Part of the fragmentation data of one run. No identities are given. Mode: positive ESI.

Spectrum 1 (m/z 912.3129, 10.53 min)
dominant [over 70%]: 912.3052. minor [10 to 30%]: 591.5321, 607.8538, 608.8599, 609.8640, 610.8707, 611.8768, 894.8577. trace [up to 10%]: 625.5175, 905.7490.

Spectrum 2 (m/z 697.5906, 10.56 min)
dominant [over 70%]: 697.5809. minor [10 to 30%]: 369.3504, 582.5523. trace [up to 10%]: 215.1769, 225.1699, 243.2154, 341.2566, 409.3012, 581.5560, 680.6441.

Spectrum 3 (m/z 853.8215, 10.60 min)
dominant [over 70%]: 579.5233, 580.5255. major [30 to 70%]: 552.5034, 553.5077, 554.5104, 578.5204. minor [10 to 30%]: 551.4961. trace [up to 10%]: 550.4865, 577.5157, 836.7596.

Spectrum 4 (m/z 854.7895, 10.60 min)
dominant [over 70%]: 854.7933. minor [10 to 30%]: 553.5070, 554.5103, 579.5212, 580.5275, 581.5296. trace [up to 10%]: 551.5007, 552.4987, 555.5126, 578.5173.

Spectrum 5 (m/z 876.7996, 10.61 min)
dominant [over 70%]: 577.5140, 603.5290. major [30 to 70%]: 876.7929. minor [10 to 30%]: 575.5000, 859.7690. trace [up to 10%]: 265.2519, 579.0895, 579.2762, 579.5259, 605.5391.

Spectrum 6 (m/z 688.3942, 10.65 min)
dominant [over 70%]: 369.3525. trace [up to 10%]: 149.1275, 161.1333, 367.3296, 431.0902.

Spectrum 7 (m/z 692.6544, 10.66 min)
dominant [over 70%]: 370.3546. major [30 to 70%]: 369.3511, 371.3579. trace [up to 10%]: 135.1170, 147.1165, 161.1317, 162.1354, 243.2109, 244.2134, 675.5949.

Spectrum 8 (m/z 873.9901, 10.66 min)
dominant [over 70%]: 574.5934, 575.5004, 576.5093. major [30 to 70%]: 574.4910, 576.6036, 577.5146, 600.5005, 786.5918, 856.7472, 856.8533.

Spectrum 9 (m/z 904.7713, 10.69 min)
dominant [over 70%]: 604.5356, 605.5396. major [30 to 70%]: 602.5190, 603.5276, 607.5539. minor [10 to 30%]: 601.5150, 606.5516, 887.7918. trace [up to 10%]: 575.5011, 631.5543.

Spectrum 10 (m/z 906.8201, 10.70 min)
dominant [over 70%]: 906.8266. minor [10 to 30%]: 604.5319, 605.5356, 606.5430, 607.5470. trace [up to 10%]: 602.5201, 603.5214, 608.5576, 609.5638, 889.8017.

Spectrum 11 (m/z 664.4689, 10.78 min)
dominant [over 70%]: 369.3476. major [30 to 70%]: 647.5448. minor [10 to 30%]: 257.2297, 496.2518, 629.5554, 646.5364. trace [up to 10%]: 173.1476, 608.4011, 647.5054, 647.6562.

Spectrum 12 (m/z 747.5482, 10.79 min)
dominant [over 70%]: 747.5557. minor [10 to 30%]: 319.1927, 369.3485. trace [up to 10%]: 135.1170, 147.1159, 175.1467, 215.1759, 243.2091, 337.2085, 379.2139.

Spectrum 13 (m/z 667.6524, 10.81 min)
dominant [over 70%]: 369.3511, 370.3548. trace [up to 10%]: 135.1164, 147.1162, 161.1324, 175.1482, 233.2256, 243.2098, 244.2134, 259.2412.

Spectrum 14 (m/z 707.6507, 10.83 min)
dominant [over 70%]: 369.3515. major [30 to 70%]: 59.0631. minor [10 to 30%]: 175.1497, 370.3499, 672.7100, 690.7145, 690.7405. trace [up to 10%]: 409.3997.

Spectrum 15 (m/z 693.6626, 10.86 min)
dominant [over 70%]: 369.3509, 370.3542. trace [up to 10%]: 135.1172, 147.1159, 161.1315, 175.1473, 243.2093, 257.2235, 259.2421, 676.5925.

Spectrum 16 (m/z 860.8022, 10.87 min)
dominant [over 70%]: 860.7983. major [30 to 70%]: 563.5361, 587.5361. minor [10 to 30%]: 561.5224, 575.5002, 577.5244, 603.5282, 843.7715. trace [up to 10%]: 565.5484, 601.5101.

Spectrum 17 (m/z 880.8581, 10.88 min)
dominant [over 70%]: 579.5256, 607.5563. major [30 to 70%]: 578.5199, 580.5356, 581.5389, 606.5509. minor [10 to 30%]: 551.5002, 577.5172, 605.5461. trace [up to 10%]: 863.7918.

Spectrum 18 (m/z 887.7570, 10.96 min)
dominant [over 70%]: 887.7466. minor [10 to 30%]: 602.5238. trace [up to 10%]: 566.5523, 601.4918, 601.5148, 603.5380, 604.5321, 786.6132, 870.7703, 871.7836.

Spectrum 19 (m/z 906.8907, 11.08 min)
dominant [over 70%]: 605.5483. major [30 to 70%]: 607.5639. minor [10 to 30%]: 577.5170, 633.5796. trace [up to 10%]: 549.4853, 579.5323, 889.8164, 903.9318.

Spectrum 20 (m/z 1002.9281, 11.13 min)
dominant [over 70%]: 1002.9263. minor [10 to 30%]: 88.1131. trace [up to 10%]: 59.0682, 369.3515, 865.1487, 968.0170, 986.0368.

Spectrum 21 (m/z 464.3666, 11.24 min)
dominant [over 70%]: 74.0987, 429.0880. major [30 to 70%]: 429.3664, 431.0910, 447.1135, 447.3467, 464.3628. minor [10 to 30%]: 88.1121, 149.0239, 342.0245.

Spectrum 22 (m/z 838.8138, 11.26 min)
dominant [over 70%]: 565.5524. major [30 to 70%]: 838.8157. minor [10 to 30%]: 537.5262, 551.5088, 579.5296, 761.5107, 791.5416. trace [up to 10%]: 773.5344, 778.6127, 821.8080.

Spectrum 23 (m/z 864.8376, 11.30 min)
dominant [over 70%]: 591.5692, 864.8309. major [30 to 70%]: 565.5511. minor [10 to 30%]: 563.5410, 577.5257, 847.8022. trace [up to 10%]: 579.5317, 593.5844, 847.8293, 847.8635.

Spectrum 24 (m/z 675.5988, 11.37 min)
dominant [over 70%]: 675.6080. minor [10 to 30%]: 615.1833. trace [up to 10%]: 133.0856, 184.0734, 307.2629, 360.3532, 369.3605, 616.1747, 640.6199, 640.6443.

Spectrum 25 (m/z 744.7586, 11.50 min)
dominant [over 70%]: 727.7288, 744.7518. major [30 to 70%]: 447.4941. minor [10 to 30%]: 184.0727. trace [up to 10%]: 97.0991, 125.1318, 238.0359, 628.0390, 684.3944, 727.7747.

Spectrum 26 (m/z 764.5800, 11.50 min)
dominant [over 70%]: 764.5755. minor [10 to 30%]: 102.1277, 579.5185, 579.5546. trace [up to 10%]: 88.1139, 184.0683, 253.2663, 575.5021, 617.1836, 747.1526.

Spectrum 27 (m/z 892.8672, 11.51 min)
dominant [over 70%]: 619.5995, 892.8607. major [30 to 70%]: 593.5798. minor [10 to 30%]: 577.5188, 591.5650, 647.6306, 857.7103, 875.8448. trace [up to 10%]: 605.5441, 621.5997.

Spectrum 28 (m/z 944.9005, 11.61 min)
dominant [over 70%]: 944.8911. major [30 to 70%]: 645.6146, 647.6307. minor [10 to 30%]: 671.6277, 927.8677. trace [up to 10%]: 369.3503, 575.4940, 601.5174, 671.5717, 673.6461.

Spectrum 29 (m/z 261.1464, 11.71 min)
dominant [over 70%]: 98.9764. minor [10 to 30%]: 99.9799, 140.0032, 141.0036, 158.9968, 159.0349, 160.0023, 160.0352, 177.0057, 226.1825.

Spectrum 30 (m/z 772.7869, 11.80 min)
dominant [over 70%]: 755.7604, 772.7870. major [30 to 70%]: 475.5240. trace [up to 10%]: 125.1330, 184.0717, 279.2335, 298.2726, 492.5488, 503.4805, 571.6101.

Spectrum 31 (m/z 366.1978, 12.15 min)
dominant [over 70%]: 279.0933. major [30 to 70%]: 88.1133. minor [10 to 30%]: 201.0457, 366.1964. trace [up to 10%]: 102.1277, 295.2230, 313.2368, 331.2631, 349.2600, 349.2903.

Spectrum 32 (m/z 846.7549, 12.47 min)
dominant [over 70%]: 846.7466. minor [10 to 30%]: 549.4834, 575.5009, 759.5488, 829.8431, 829.8859. trace [up to 10%]: 727.4755, 727.5155, 788.6107, 811.8605.

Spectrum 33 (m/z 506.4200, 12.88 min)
dominant [over 70%]: 116.1437. major [30 to 70%]: 506.4190. minor [10 to 30%]: 88.1131. trace [up to 10%]: 102.1283, 489.3166.

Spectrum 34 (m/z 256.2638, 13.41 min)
dominant [over 70%]: 256.2630. major [30 to 70%]: 163.0756. minor [10 to 30%]: 105.0337, 154.9766, 239.1292, 239.1487. trace [up to 10%]: 59.0521, 77.0402, 113.9519, 133.0853.

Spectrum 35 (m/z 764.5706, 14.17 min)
dominant [over 70%]: 764.5715. minor [10 to 30%]: 102.1287, 579.5311. trace [up to 10%]: 88.1127, 184.0695, 616.1841, 617.1779, 623.4963, 704.2842.

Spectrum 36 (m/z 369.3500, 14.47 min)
dominant [over 70%]: 266.9788, 369.3499. minor [10 to 30%]: 164.9533. trace [up to 10%]: 102.1281, 135.1173, 147.1158, 161.1316, 182.9635, 192.9588, 311.1237.

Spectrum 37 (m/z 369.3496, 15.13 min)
dominant [over 70%]: 266.9799, 369.3515. major [30 to 70%]: 164.9536. trace [up to 10%]: 147.1161, 182.9654, 192.9585, 311.1257, 326.9590, 327.0806, 334.2814.

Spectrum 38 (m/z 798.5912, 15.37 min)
dominant [over 70%]: 391.2837. minor [10 to 30%]: 149.0227, 279.1582, 798.5935. trace [up to 10%]: 113.1334, 167.0330, 261.1488, 408.3089.

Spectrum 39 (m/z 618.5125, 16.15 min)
dominant [over 70%]: 618.5112. minor [10 to 30%]: 88.1127. trace [up to 10%]: 102.1301, 228.2699, 413.2588.

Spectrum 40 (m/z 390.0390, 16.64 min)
dominant [over 70%]: 355.2841. major [30 to 70%]: 88.1136, 263.2348. minor [10 to 30%]: 102.1288, 264.0219, 276.8984, 349.0729, 355.0711, 373.2885, 373.3117.

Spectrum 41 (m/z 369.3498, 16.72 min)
dominant [over 70%]: 266.9784. major [30 to 70%]: 369.3512. minor [10 to 30%]: 164.9539, 182.9636, 192.9597. trace [up to 10%]: 102.1283, 221.0079, 309.0555, 311.1276, 327.0772.

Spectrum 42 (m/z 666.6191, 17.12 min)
dominant [over 70%]: 369.3501. major [30 to 70%]: 666.6105. minor [10 to 30%]: 649.5454. trace [up to 10%]: 147.1173, 243.2085.

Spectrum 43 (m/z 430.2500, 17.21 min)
dominant [over 70%]: 430.2477. major [30 to 70%]: 88.1133. minor [10 to 30%]: 333.3016, 384.3360, 413.3548. trace [up to 10%]: 102.1283, 369.9163, 370.0466, 413.2491, 413.3051.

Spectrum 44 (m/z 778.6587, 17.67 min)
dominant [over 70%]: 743.6186, 778.6561. minor [10 to 30%]: 221.0470, 237.0415, 473.3302, 491.3402, 761.6304. trace [up to 10%]: 253.0380, 725.6041, 731.5917.

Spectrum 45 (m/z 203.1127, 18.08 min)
dominant [over 70%]: 82.9984, 101.0091. major [30 to 70%]: 119.0191, 143.0560. minor [10 to 30%]: 125.0331, 143.0183, 161.0675. trace [up to 10%]: 161.0359, 186.1176, 203.1106.

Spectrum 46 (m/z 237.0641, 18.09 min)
dominant [over 70%]: 98.9760. major [30 to 70%]: 158.9959. minor [10 to 30%]: 116.9671, 159.0322, 177.0062, 177.0436, 195.0389. trace [up to 10%]: 116.9861, 219.0172, 219.0540.

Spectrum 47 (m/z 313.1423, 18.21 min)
dominant [over 70%]: 91.0559, 149.0238. major [30 to 70%]: 205.0856. minor [10 to 30%]: 159.1201, 295.2289. trace [up to 10%]: 204.9043, 234.8885, 277.2131, 296.1899, 296.2191.

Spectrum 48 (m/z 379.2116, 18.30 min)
dominant [over 70%]: 214.9534. minor [10 to 30%]: 172.9423, 232.9644, 256.9639, 258.9612, 275.0121. trace [up to 10%]: 149.0227, 257.0003, 274.9747, 276.9605.

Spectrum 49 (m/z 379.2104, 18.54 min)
dominant [over 70%]: 214.9530. minor [10 to 30%]: 149.0225, 172.9431, 232.9642, 256.9636, 258.9652, 275.0092. trace [up to 10%]: 154.9321, 256.9983, 276.9623.

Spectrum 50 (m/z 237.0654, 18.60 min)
dominant [over 70%]: 98.9763. major [30 to 70%]: 158.9966. minor [10 to 30%]: 159.0329, 177.0066. trace [up to 10%]: 116.9678, 116.9863, 177.0435, 195.0369, 219.0200, 219.0536.

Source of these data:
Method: reversed phase LC-QTOF
Run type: pooled QC
Dataset: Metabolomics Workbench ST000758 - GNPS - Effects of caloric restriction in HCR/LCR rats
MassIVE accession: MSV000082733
